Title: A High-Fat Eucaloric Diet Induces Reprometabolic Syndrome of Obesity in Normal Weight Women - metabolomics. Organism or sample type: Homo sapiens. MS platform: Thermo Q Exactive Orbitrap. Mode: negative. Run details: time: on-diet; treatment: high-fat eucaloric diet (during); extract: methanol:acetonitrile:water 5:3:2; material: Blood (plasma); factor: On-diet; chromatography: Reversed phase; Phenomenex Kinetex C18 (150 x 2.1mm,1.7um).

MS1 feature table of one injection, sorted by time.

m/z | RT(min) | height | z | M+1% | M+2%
192.016 | 3.72 | 6.7e4 | - | - | -
201.957 | 3.72 | 6.3e4 | - | - | -
163.098 | 3.73 | 7.4e4 | - | - | -
111.038 | 3.73 | 7.4e4 | - | - | -
66.016 | 3.73 | 7.0e4 | - | - | -
84.021 | 3.73 | 5.8e4 | - | - | -
135.038 | 3.73 | 1.8e5 | - | - | -
92.013 | 3.73 | 9.7e4 | - | - | -
178.072 | 3.73 | 7.7e4 | - | - | -
294.111 | 3.73 | 7.4e4 | - | - | -
320.138 | 3.73 | 6.7e4 | - | - | -
284.127 | 3.73 | 6.4e4 | - | - | -
242.105 | 3.74 | 8.4e4 | - | - | -
687.579 | 3.74 | 7.6e4 | - | - | -
238.093 | 3.74 | 6.9e4 | - | - | -
259.095 | 3.74 | 5.9e4 | - | - | -
116.923 | 3.75 | 3.5e5 | - | - | -
106.046 | 3.75 | 8.8e4 | - | - | -
125.928 | 3.75 | 4.8e4 | - | - | -
807.518 | 3.75 | 9.7e4 | - | - | -
116.914 | 3.75 | 7.6e4 | - | - | -
117.931 | 3.75 | 7.4e4 | - | - | -
453.271 | 3.75 | 7.2e4 | - | - | -
246.100 | 3.75 | 6.6e4 | - | - | -
190.109 | 3.75 | 6.5e4 | - | - | -
238.110 | 3.75 | 5.5e4 | - | - | -
835.536 | 3.76 | 2.2e5 | - | - | -
890.465 | 3.76 | 1.8e5 | 1 | 63 | -
886.555 | 3.76 | 1.7e5 | 1 | 32 | -
111.055 | 3.76 | 1.2e5 | - | - | -
232.084 | 3.76 | 1.0e5 | - | - | -
269.116 | 3.76 | 1.0e5 | - | - | -
87.839 | 3.76 | 1.0e5 | - | - | -
217.073 | 3.76 | 9.8e4 | - | - | -
199.098 | 3.76 | 9.0e4 | - | - | -
137.054 | 3.76 | 8.8e4 | - | - | -
179.093 | 3.76 | 8.5e4 | - | - | -
862.522 | 3.76 | 7.6e4 | - | - | -
861.550 | 3.76 | 7.2e4 | - | - | -
160.087 | 3.76 | 6.5e4 | - | - | -
203.104 | 3.76 | 6.2e4 | - | - | -
186.067 | 3.76 | 6.1e4 | - | - | -
148.087 | 3.76 | 5.7e4 | - | - | -
288.073 | 3.76 | 1.6e5 | - | - | -
176.082 | 3.76 | 1.1e5 | - | - | -
180.077 | 3.76 | 1.0e5 | - | - | -
145.059 | 3.76 | 9.7e4 | - | - | -
125.054 | 3.76 | 9.0e4 | - | - | -
240.089 | 3.76 | 6.9e4 | - | - | -
207.088 | 3.76 | 6.7e4 | - | - | -
147.075 | 3.76 | 6.4e4 | - | - | -
231.088 | 3.76 | 6.3e4 | - | - | -
220.084 | 3.76 | 5.7e4 | - | - | -
192.077 | 3.76 | 5.6e4 | - | - | -
258.100 | 3.76 | 5.4e4 | - | - | -
116.940 | 3.76 | 5.4e4 | - | - | -
190.061 | 3.77 | 8.5e4 | - | - | -
101.034 | 3.77 | 7.4e4 | - | - | -
151.070 | 3.77 | 6.8e4 | - | - | -
885.551 | 3.77 | 3.0e5 | - | - | -
724.530 | 3.77 | 1.2e5 | - | - | -
87.951 | 3.77 | 8.5e4 | - | - | -
719.467 | 3.77 | 6.8e4 | - | - | -
468.136 | 3.77 | 6.3e4 | - | - | -
141.066 | 3.77 | 5.8e4 | - | - | -
85.173 | 3.77 | 5.2e4 | - | - | -
139.070 | 3.77 | 4.5e4 | - | - | -
239.078 | 3.78 | 3.2e5 | - | - | -
748.529 | 3.78 | 2.1e5 | 1 | 62 | -
87.839 | 3.78 | 1.7e5 | - | - | -
579.358 | 3.78 | 1.1e5 | - | - | -
750.545 | 3.78 | 1.0e5 | - | - | -
836.539 | 3.78 | 9.7e4 | - | - | -
207.105 | 3.78 | 8.2e4 | - | - | -
838.540 | 3.78 | 7.9e4 | 1 | 83 | -
126.066 | 3.78 | 7.5e4 | - | - | -
595.495 | 3.78 | 6.6e4 | - | - | -
84.725 | 3.78 | 6.4e4 | - | - | -
698.513 | 3.78 | 6.0e4 | - | - | -
351.203 | 3.78 | 1.7e5 | - | - | -
740.525 | 3.78 | 6.9e4 | - | - | -
164.034 | 3.78 | 6.3e4 | - | - | -
862.434 | 3.78 | 6.2e4 | 1 | 69 | -
174.886 | 3.78 | 5.9e4 | - | - | -
830.590 | 3.78 | 5.2e4 | - | - | -
286.083 | 3.78 | 4.2e4 | - | - | -
256.846 | 3.79 | 3.8e5 | - | - | -
184.915 | 3.79 | 3.0e5 | - | - | -
470.152 | 3.79 | 1.7e5 | - | - | -
828.577 | 3.79 | 1.3e5 | - | - | -
165.018 | 3.79 | 1.3e5 | - | - | -
238.913 | 3.79 | 1.1e5 | - | - | -
257.847 | 3.79 | 9.4e4 | - | - | -
826.561 | 3.79 | 8.3e4 | 1 | 77 | -
858.527 | 3.79 | 8.1e4 | - | - | -
180.972 | 3.79 | 7.1e4 | - | - | -
161.935 | 3.79 | 6.8e4 | - | - | -
157.900 | 3.79 | 6.1e4 | - | - | -
578.347 | 3.79 | 5.8e4 | - | - | -
254.852 | 3.79 | 4.6e4 | - | - | -
185.915 | 3.79 | 3.7e4 | - | - | -
443.921 | 3.80 | 3.0e5 | - | - | -
173.056 | 3.80 | 2.5e5 | - | - | -
387.115 | 3.80 | 2.3e5 | - | - | -
145.923 | 3.80 | 1.8e5 | - | - | -
116.034 | 3.80 | 1.6e5 | - | - | -
461.965 | 3.80 | 1.4e5 | - | - | -
183.934 | 3.80 | 9.8e4 | - | - | -
411.983 | 3.80 | 8.3e4 | - | - | -
125.023 | 3.80 | 8.0e4 | - | - | -
115.002 | 3.80 | 7.9e4 | - | - | -
102.931 | 3.80 | 7.8e4 | - | - | -
857.676 | 3.80 | 7.5e4 | 1 | 58 | -
194.988 | 3.80 | 6.2e4 | - | - | -
130.050 | 3.80 | 6.1e4 | - | - | -
154.965 | 3.80 | 4.8e4 | - | - | -
778.561 | 3.80 | 4.4e4 | - | - | -
101.932 | 3.80 | 2.9e5 | - | - | -
528.310 | 3.80 | 1.4e5 | 1 | 29 | -
128.958 | 3.80 | 1.3e5 | - | - | -
102.018 | 3.80 | 7.2e4 | - | - | -
159.040 | 3.80 | 6.6e4 | - | - | -
127.039 | 3.80 | 5.1e4 | - | - | -
113.925 | 3.80 | 4.5e4 | - | - | -
747.567 | 3.81 | 3.3e5 | 1 | 44 | 13
564.331 | 3.81 | 1.4e5 | 1 | 36 | -
298.070 | 3.81 | 1.4e5 | - | - | -
694.394 | 3.81 | 1.2e5 | 1 | 30 | -
638.368 | 3.81 | 1.1e5 | - | - | -
604.254 | 3.81 | 9.7e4 | - | - | -
105.018 | 3.81 | 9.6e4 | - | - | -
590.347 | 3.81 | 8.0e4 | - | - | -
548.263 | 3.81 | 7.3e4 | - | - | -
170.938 | 3.81 | 6.7e4 | - | - | -
572.264 | 3.81 | 6.5e4 | - | - | -
171.102 | 3.81 | 6.4e4 | - | - | -
437.268 | 3.81 | 6.2e4 | - | - | -
829.580 | 3.81 | 5.9e4 | - | - | -
99.007 | 3.81 | 5.3e4 | - | - | -
534.321 | 3.81 | 4.7e4 | - | - | -
153.030 | 3.81 | 4.6e4 | - | - | -
248.973 | 3.81 | 3.9e4 | - | - | -
854.499 | 3.81 | 3.9e4 | - | - | -
151.039 | 3.81 | 3.1e4 | - | - | -
348.999 | 3.81 | 3.4e5 | 1 | 13 | 15
878.499 | 3.81 | 2.9e5 | 1 | 59 | 21
348.000 | 3.81 | 2.7e5 | - | - | -
172.997 | 3.81 | 2.1e5 | - | - | -
476.279 | 3.81 | 1.9e5 | 1 | 27 | -
608.321 | 3.81 | 1.6e5 | 1 | 31 | -
506.325 | 3.81 | 1.4e5 | 1 | 29 | -
306.077 | 3.81 | 1.4e5 | - | - | -
816.579 | 3.81 | 1.3e5 | 1 | 50 | -
624.353 | 3.81 | 1.3e5 | 1 | 48 | -
299.099 | 3.81 | 1.2e5 | - | - | -
680.379 | 3.81 | 9.9e4 | 1 | 36 | -
494.289 | 3.81 | 9.6e4 | - | - | -
583.382 | 3.81 | 9.2e4 | - | - | -
203.082 | 3.81 | 8.8e4 | - | - | -
640.293 | 3.81 | 8.7e4 | 1 | 47 | -
650.368 | 3.81 | 7.8e4 | - | - | -
720.410 | 3.81 | 7.8e4 | - | - | -
522.284 | 3.81 | 7.5e4 | - | - | -
636.351 | 3.81 | 7.4e4 | - | - | -
652.384 | 3.81 | 6.9e4 | - | - | -
634.337 | 3.81 | 6.2e4 | - | - | -
368.985 | 3.81 | 6.2e4 | - | - | -
620.358 | 3.81 | 6.1e4 | - | - | -
480.311 | 3.81 | 6.1e4 | - | - | -
540.331 | 3.81 | 6.1e4 | - | - | -
221.081 | 3.81 | 5.8e4 | - | - | -
566.347 | 3.81 | 5.7e4 | - | - | -
192.077 | 3.81 | 5.3e4 | - | - | -
664.383 | 3.81 | 4.8e4 | - | - | -
708.410 | 3.81 | 4.7e4 | - | - | -
162.913 | 3.81 | 4.7e4 | - | - | -
604.363 | 3.81 | 4.5e4 | - | - | -
509.253 | 3.81 | 4.2e4 | - | - | -
132.899 | 3.82 | 3.7e5 | - | - | -
761.582 | 3.82 | 1.1e5 | 1 | 48 | -
155.990 | 3.82 | 1.0e5 | - | - | -
316.890 | 3.82 | 7.3e4 | - | - | -
174.933 | 3.82 | 7.3e4 | - | - | -
138.889 | 3.82 | 7.1e4 | - | - | -
138.970 | 3.82 | 5.9e4 | - | - | -
293.016 | 3.82 | 5.0e4 | - | - | -
215.105 | 3.82 | 4.6e4 | - | - | -
164.071 | 3.82 | 4.3e4 | - | - | -
506.289 | 3.82 | 3.8e4 | - | - | -
129.018 | 3.82 | 3.4e4 | - | - | -
351.998 | 3.82 | 1.0e5 | - | - | -
142.928 | 3.82 | 7.5e4 | - | - | -
216.944 | 3.82 | 5.4e4 | - | - | -
98.938 | 3.83 | 1.3e5 | - | - | -
177.967 | 3.83 | 7.5e4 | - | - | -
142.974 | 3.83 | 7.3e4 | - | - | -
157.122 | 3.83 | 7.0e4 | - | - | -
241.092 | 3.83 | 6.4e4 | - | - | -
236.971 | 3.83 | 5.6e4 | - | - | -
222.955 | 3.83 | 5.2e4 | - | - | -
131.070 | 3.83 | 5.2e4 | - | - | -
215.846 | 3.83 | 5.1e4 | - | - | -
446.929 | 3.83 | 4.7e4 | - | - | -
114.055 | 3.83 | 4.6e4 | - | - | -
93.000 | 3.83 | 4.0e4 | - | - | -
189.058 | 3.83 | 3.9e4 | - | - | -
159.942 | 3.83 | 3.8e4 | - | - | -
582.378 | 3.83 | 3.0e5 | - | - | -
119.033 | 3.83 | 2.0e5 | - | - | -
344.006 | 3.83 | 1.6e5 | - | - | -
192.911 | 3.83 | 1.6e5 | - | - | -
234.976 | 3.83 | 1.2e5 | - | - | -
272.884 | 3.83 | 1.2e5 | - | - | -
278.964 | 3.83 | 8.2e4 | - | - | -
235.973 | 3.83 | 6.8e4 | - | - | -
198.931 | 3.83 | 6.6e4 | - | - | -
142.943 | 3.83 | 6.0e4 | - | - | -
219.851 | 3.83 | 5.7e4 | - | - | -
156.000 | 3.83 | 5.4e4 | - | - | -
171.019 | 3.83 | 4.6e4 | - | - | -
176.894 | 3.83 | 4.4e4 | - | - | -
85.028 | 3.84 | 7.4e4 | - | - | -
221.958 | 3.84 | 7.1e4 | - | - | -
221.121 | 3.84 | 6.9e4 | - | - | -
201.957 | 3.84 | 6.4e4 | - | - | -
162.019 | 3.84 | 4.9e4 | - | - | -
272.821 | 3.84 | 4.6e4 | - | - | -
112.936 | 3.85 | 6.6e4 | - | - | -
88.039 | 3.85 | 6.1e4 | - | - | -
596.285 | 3.85 | 3.6e4 | - | - | -
201.135 | 3.85 | 1.1e5 | - | - | -
147.055 | 3.85 | 9.0e4 | - | - | -
170.072 | 3.85 | 5.9e4 | - | - | -
143.107 | 3.85 | 5.3e4 | - | - | -
126.055 | 3.85 | 5.1e4 | - | - | -
214.109 | 3.85 | 5.1e4 | - | - | -
203.057 | 3.85 | 5.0e4 | - | - | -
217.003 | 3.85 | 4.6e4 | - | - | -
151.070 | 3.85 | 4.4e4 | - | - | -
148.070 | 3.85 | 4.2e4 | - | - | -
196.910 | 3.85 | 3.8e4 | - | - | -
149.071 | 3.85 | 3.7e4 | - | - | -
185.046 | 3.85 | 3.4e4 | - | - | -
77.013 | 3.85 | 3.3e4 | - | - | -
145.097 | 3.86 | 3.2e5 | - | - | -
131.081 | 3.86 | 1.7e5 | - | - | -
152.082 | 3.86 | 8.1e4 | - | - | -
145.061 | 3.86 | 7.3e4 | - | - | -
202.928 | 3.86 | 6.5e4 | - | - | -
126.066 | 3.86 | 6.3e4 | - | - | -
157.086 | 3.86 | 5.9e4 | - | - | -
119.035 | 3.86 | 5.5e4 | - | - | -
108.038 | 3.86 | 3.8e4 | - | - | -
148.087 | 3.86 | 3.7e4 | - | - | -
165.041 | 3.86 | 3.6e4 | - | - | -
162.030 | 3.86 | 3.4e4 | - | - | -
180.066 | 3.86 | 3.2e4 | - | - | -
112.050 | 3.86 | 1.5e5 | - | - | -
257.925 | 3.86 | 6.3e4 | - | - | -
113.071 | 3.86 | 4.6e4 | - | - | -
96.044 | 3.86 | 4.3e4 | - | - | -
217.073 | 3.86 | 3.8e4 | - | - | -
196.072 | 3.86 | 3.5e4 | - | - | -
220.960 | 3.87 | 1.1e5 | - | - | -
103.002 | 3.87 | 1.4e5 | - | - | -
452.279 | 3.87 | 9.3e4 | - | - | -
102.955 | 3.87 | 7.5e4 | - | - | -
116.071 | 3.87 | 6.0e4 | - | - | -
232.869 | 3.87 | 4.7e4 | - | - | -
208.940 | 3.87 | 4.6e4 | - | - | -
128.003 | 3.87 | 3.4e4 | - | - | -
286.083 | 3.87 | 3.1e4 | - | - | -
201.025 | 3.88 | 1.7e5 | - | - | -
130.086 | 3.88 | 1.4e5 | - | - | -
206.944 | 3.88 | 1.0e5 | - | - | -
134.895 | 3.88 | 9.7e4 | - | - | -
215.009 | 3.88 | 9.6e4 | - | - | -
73.028 | 3.88 | 9.1e4 | - | - | -
281.249 | 3.88 | 8.4e4 | - | - | -
207.942 | 3.88 | 6.6e4 | - | - | -
163.952 | 3.88 | 6.5e4 | - | - | -
171.047 | 3.88 | 5.3e4 | - | - | -
116.941 | 3.88 | 5.1e4 | - | - | -
297.244 | 3.88 | 4.5e4 | - | - | -
203.022 | 3.88 | 2.4e4 | - | - | -
375.294 | 3.89 | 2.9e5 | - | - | -
389.310 | 3.89 | 1.7e5 | 1 | 23 | -
240.982 | 3.89 | 6.3e4 | - | - | -
226.966 | 3.89 | 5.2e4 | - | - | -
87.044 | 3.89 | 4.6e4 | - | - | -
116.936 | 3.89 | 4.6e4 | - | - | -
256.236 | 3.89 | 4.0e4 | - | - | -
299.045 | 3.89 | 3.6e4 | - | - | -
189.007 | 3.89 | 7.9e4 | - | - | -
104.034 | 3.89 | 6.9e4 | - | - | -
200.057 | 3.89 | 4.6e4 | - | - | -
276.949 | 3.89 | 3.3e4 | - | - | -
123.030 | 3.89 | 3.1e4 | - | - | -
186.929 | 3.89 | 2.9e4 | - | - | -
160.938 | 3.90 | 1.7e5 | - | - | -
228.064 | 3.90 | 1.1e5 | - | - | -
236.878 | 3.90 | 7.7e4 | - | - | -
146.046 | 3.90 | 5.7e4 | - | - | -
146.024 | 3.90 | 4.6e4 | - | - | -
164.065 | 3.90 | 4.5e4 | - | - | -
229.084 | 3.90 | 3.7e4 | - | - | -
218.104 | 3.90 | 3.6e4 | - | - | -
232.084 | 3.90 | 3.0e4 | - | - | -
242.176 | 3.90 | 2.9e4 | - | - | -
224.094 | 3.90 | 6.3e4 | - | - | -
116.894 | 3.90 | 6.3e4 | - | - | -
168.042 | 3.90 | 4.8e4 | - | - | -
179.093 | 3.90 | 4.0e4 | - | - | -
176.093 | 3.90 | 3.9e4 | - | - | -
182.056 | 3.90 | 3.4e4 | - | - | -
171.006 | 3.92 | 4.7e4 | - | - | -
240.910 | 3.92 | 2.9e4 | - | - | -
130.050 | 3.92 | 2.7e4 | - | - | -
274.879 | 3.93 | 8.6e4 | - | - | -
119.923 | 3.93 | 4.9e4 | - | - | -
122.968 | 3.93 | 3.5e4 | - | - | -
354.852 | 3.93 | 3.5e4 | - | - | -
233.924 | 3.93 | 3.3e4 | - | - | -
236.916 | 3.93 | 2.8e4 | - | - | -
198.897 | 3.93 | 3.1e5 | - | - | -
276.875 | 3.93 | 2.2e5 | - | - | -
197.901 | 3.93 | 1.7e5 | - | - | -
100.003 | 3.93 | 1.6e5 | - | - | -
310.902 | 3.93 | 6.6e4 | - | - | -
162.934 | 3.93 | 5.9e4 | - | - | -
176.949 | 3.93 | 5.8e4 | - | - | -
193.926 | 3.93 | 4.8e4 | - | - | -
164.947 | 3.93 | 4.5e4 | - | - | -
300.912 | 3.93 | 4.4e4 | - | - | -
96.975 | 3.93 | 3.4e4 | - | - | -
164.071 | 3.93 | 3.4e4 | - | - | -
200.893 | 3.93 | 2.9e4 | - | - | -
132.978 | 3.93 | 2.9e4 | - | - | -
234.920 | 3.94 | 1.4e5 | - | - | -
98.971 | 3.94 | 1.1e5 | - | - | -
278.930 | 3.94 | 6.1e4 | - | - | -
192.928 | 3.94 | 6.1e4 | - | - | -
162.967 | 3.94 | 5.5e4 | - | - | -
199.897 | 3.94 | 5.4e4 | - | - | -
144.976 | 3.94 | 5.1e4 | - | - | -
312.899 | 3.94 | 4.1e4 | - | - | -
292.891 | 3.94 | 3.8e4 | - | - | -
164.956 | 3.94 | 3.5e4 | - | - | -
352.857 | 3.94 | 3.2e4 | - | - | -
232.869 | 3.94 | 2.2e4 | - | - | -
277.874 | 3.94 | 4.6e4 | - | - | -
240.945 | 3.94 | 4.6e4 | - | - | -
292.946 | 3.94 | 3.5e4 | - | - | -
275.881 | 3.94 | 3.3e4 | - | - | -
155.938 | 3.94 | 2.7e4 | - | - | -
118.050 | 3.95 | 2.5e4 | - | - | -
342.000 | 3.96 | 3.2e4 | - | - | -
142.050 | 3.96 | 2.3e4 | - | - | -
137.966 | 3.96 | 2.3e4 | - | - | -
72.992 | 3.96 | 2.3e5 | - | - | -
243.909 | 3.96 | 1.1e5 | - | - | -
146.923 | 3.96 | 8.6e4 | - | - | -
98.954 | 3.96 | 8.5e4 | - | - | -
149.936 | 3.96 | 6.1e4 | - | - | -
106.043 | 3.96 | 5.9e4 | - | - | -
271.023 | 3.96 | 4.7e4 | - | - | -
170.046 | 3.96 | 3.6e4 | - | - | -
215.846 | 3.97 | 4.7e4 | - | - | -
134.888 | 3.97 | 2.7e4 | - | - | -
148.918 | 3.97 | 3.8e4 | - | - | -
117.066 | 3.97 | 3.2e4 | - | - | -
131.016 | 3.97 | 2.9e4 | - | - | -
162.913 | 3.97 | 2.2e4 | - | - | -
177.902 | 3.97 | 2.0e4 | - | - | -
115.006 | 3.98 | 2.4e4 | - | - | -
111.007 | 3.98 | 2.3e4 | - | - | -
196.885 | 3.99 | 2.8e5 | - | - | -
300.900 | 3.99 | 3.3e4 | - | - | -
426.023 | 3.99 | 2.9e4 | - | - | -
102.932 | 3.99 | 2.5e4 | - | - | -
285.038 | 3.99 | 2.4e4 | - | - | -
216.089 | 4.00 | 1.4e5 | - | - | -
228.089 | 4.00 | 9.0e4 | - | - | -
159.030 | 4.00 | 6.3e4 | - | - | -
207.088 | 4.00 | 5.8e4 | - | - | -
172.051 | 4.00 | 5.4e4 | - | - | -
217.073 | 4.00 | 5.3e4 | - | - | -
218.104 | 4.00 | 4.4e4 | - | - | -
122.024 | 4.00 | 4.2e4 | - | - | -
170.046 | 4.00 | 4.1e4 | - | - | -
220.084 | 4.00 | 3.8e4 | - | - | -
213.078 | 4.00 | 3.8e4 | - | - | -
179.093 | 4.00 | 3.5e4 | - | - | -
195.088 | 4.00 | 3.2e4 | - | - | -
118.898 | 4.00 | 2.6e4 | - | - | -
165.934 | 4.01 | 6.1e4 | - | - | -
168.077 | 4.01 | 5.4e4 | - | - | -
199.062 | 4.01 | 5.1e4 | - | - | -
196.072 | 4.01 | 4.2e4 | - | - | -
236.817 | 4.01 | 3.2e4 | - | - | -
